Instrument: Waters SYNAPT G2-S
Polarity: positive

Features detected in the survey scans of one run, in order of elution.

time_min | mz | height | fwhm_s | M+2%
11.26 | 131.0856 | 4.7e3 | 38 | -
11.26 | 839.5520 | 3.8e3 | 34 | -
11.26 | 247.1684 | 3.5e3 | 47 | -
11.26 | 215.1789 | 3.4e3 | 51 | -
11.26 | 846.3628 | 2.3e3 | 35 | -
11.32 | 303.2302 | 8.2e3 | 46 | -
11.32 | 417.2222 | 4.9e3 | 21 | -
11.32 | 135.1168 | 4.7e3 | 30 | -
11.32 | 469.2912 | 3.0e3 | 60 | -
11.32 | 792.5467 | 2.3e3 | 30 | -
11.40 | 353.2283 | 7.1e3 | 44 | -
11.40 | 377.2277 | 5.4e3 | 47 | -
11.46 | 187.1475 | 7.9e3 | 39 | -
11.46 | 421.3074 | 7.8e3 | 21 | -
11.46 | 201.1632 | 5.9e3 | 43 | -
11.46 | 407.2918 | 5.0e3 | 39 | -
11.46 | 175.1477 | 4.9e3 | 51 | -
11.46 | 629.3276 | 4.5e3 | 39 | -
11.46 | 502.2950 | 3.4e3 | 21 | -
11.46 | 163.1480 | 3.1e3 | 42 | -
11.53 | 381.3134 | 7.8e3 | 21 | -
11.53 | 189.1635 | 4.3e3 | 16 | -
11.53 | 221.1528 | 3.0e3 | 39 | -
11.53 | 485.2869 | 2.3e3 | 46 | -
11.61 | 582.3129 | 5.6e3 | 47 | -
11.61 | 553.1134 | 2.5e3 | 21 | -
11.61 | 177.1635 | 2.0e3 | 34 | -
11.67 | 617.3561 | 7.7e3 | 23 | -
11.67 | 401.2284 | 3.6e3 | 46 | -
11.67 | 351.2128 | 2.8e3 | 17 | -
11.67 | 537.2782 | 2.5e3 | 42 | -
11.67 | 373.1969 | 2.4e3 | 55 | -
11.67 | 272.9361 | 1.8e3 | 52 | -
11.75 | 313.2722 | 5.2e3 | 72 | -
11.75 | 844.2478 | 4.6e3 | 21 | -
11.75 | 631.3420 | 4.6e3 | 23 | -
11.75 | 538.3456 | 4.2e3 | 17 | -
11.82 | 449.3237 | 5.8e3 | 21 | -
11.82 | 560.3304 | 5.4e3 | 25 | -
11.82 | 621.2981 | 4.1e3 | 60 | -
11.82 | 456.3167 | 4.0e3 | 30 | -
11.82 | 843.4509 | 3.9e3 | 17 | -
11.82 | 844.4541 | 3.7e3 | 30 | -
11.82 | 395.2925 | 3.6e3 | 34 | -
11.82 | 595.2818 | 3.6e3 | 55 | -
11.82 | 416.3230 | 3.4e3 | 39 | -
11.82 | 510.3152 | 3.2e3 | 21 | -
11.82 | 427.3174 | 2.7e3 | 51 | -
11.82 | 441.2957 | 2.6e3 | 39 | -
11.82 | 265.1783 | 2.3e3 | 21 | -
11.82 | 608.2987 | 2.2e3 | 21 | -
11.90 | 335.2185 | 8.2e3 | 30 | -
11.90 | 546.3448 | 7.6e3 | 12 | -
11.90 | 493.2949 | 7.4e3 | 26 | -
11.90 | 556.2978 | 7.4e3 | 34 | -
11.90 | 357.2030 | 6.3e3 | 16 | -
11.90 | 341.2084 | 4.4e3 | 25 | -
11.90 | 319.2250 | 4.3e3 | 42 | -
11.90 | 390.2664 | 3.4e3 | 64 | -
11.90 | 563.2945 | 3.2e3 | 46 | -
11.90 | 345.2027 | 2.7e3 | 26 | -
11.90 | 454.3342 | 2.6e3 | 25 | -
11.96 | 491.1109 | 7.5e3 | 35 | 28
11.96 | 315.0524 | 6.6e3 | 44 | -
11.96 | 399.2118 | 5.9e3 | 30 | -
11.96 | 350.2528 | 5.8e3 | 25 | -
11.96 | 194.9593 | 4.7e3 | 47 | -
11.96 | 818.5060 | 4.6e3 | 52 | -
11.96 | 253.9959 | 4.0e3 | 44 | -
11.96 | 551.2959 | 3.3e3 | 21 | -
11.96 | 586.3456 | 3.0e3 | 21 | -
11.96 | 559.3163 | 2.8e3 | 39 | -
11.96 | 609.3005 | 2.5e3 | 30 | -
11.96 | 413.2639 | 2.0e3 | 25 | -
11.96 | 546.3158 | 1.4e3 | 42 | -
12.02 | 279.2312 | 7.7e3 | 16 | -
12.02 | 597.3362 | 5.7e3 | 16 | -
12.02 | 249.1841 | 5.5e3 | 30 | -
12.02 | 196.9748 | 3.2e3 | 44 | -
12.02 | 226.9853 | 2.9e3 | 44 | -
12.02 | 411.3238 | 2.9e3 | 34 | -
12.02 | 327.2883 | 1.9e3 | 34 | -
12.11 | 514.2887 | 7.6e3 | 26 | -
12.11 | 379.2432 | 4.7e3 | 25 | -
12.11 | 139.9878 | 3.0e3 | 60 | -
12.11 | 315.1935 | 2.9e3 | 16 | -
12.11 | 273.0054 | 2.5e3 | 39 | -
12.11 | 277.2150 | 2.5e3 | 69 | -
12.11 | 100.9570 | 2.5e3 | 56 | -
12.11 | 509.3043 | 2.2e3 | 25 | -
12.11 | 569.3054 | 2.1e3 | 21 | -
12.11 | 625.3202 | 2.1e3 | 55 | -
12.11 | 361.2002 | 2.0e3 | 30 | -
12.11 | 387.2875 | 1.6e3 | 21 | -
12.17 | 343.2250 | 4.2e3 | 30 | -
12.17 | 325.2154 | 4.2e3 | 35 | -
12.17 | 844.5237 | 3.3e3 | 39 | -
12.17 | 752.5151 | 3.0e3 | 39 | -
12.17 | 657.2513 | 2.5e3 | 55 | -
12.17 | 117.0700 | 2.3e3 | 37 | -
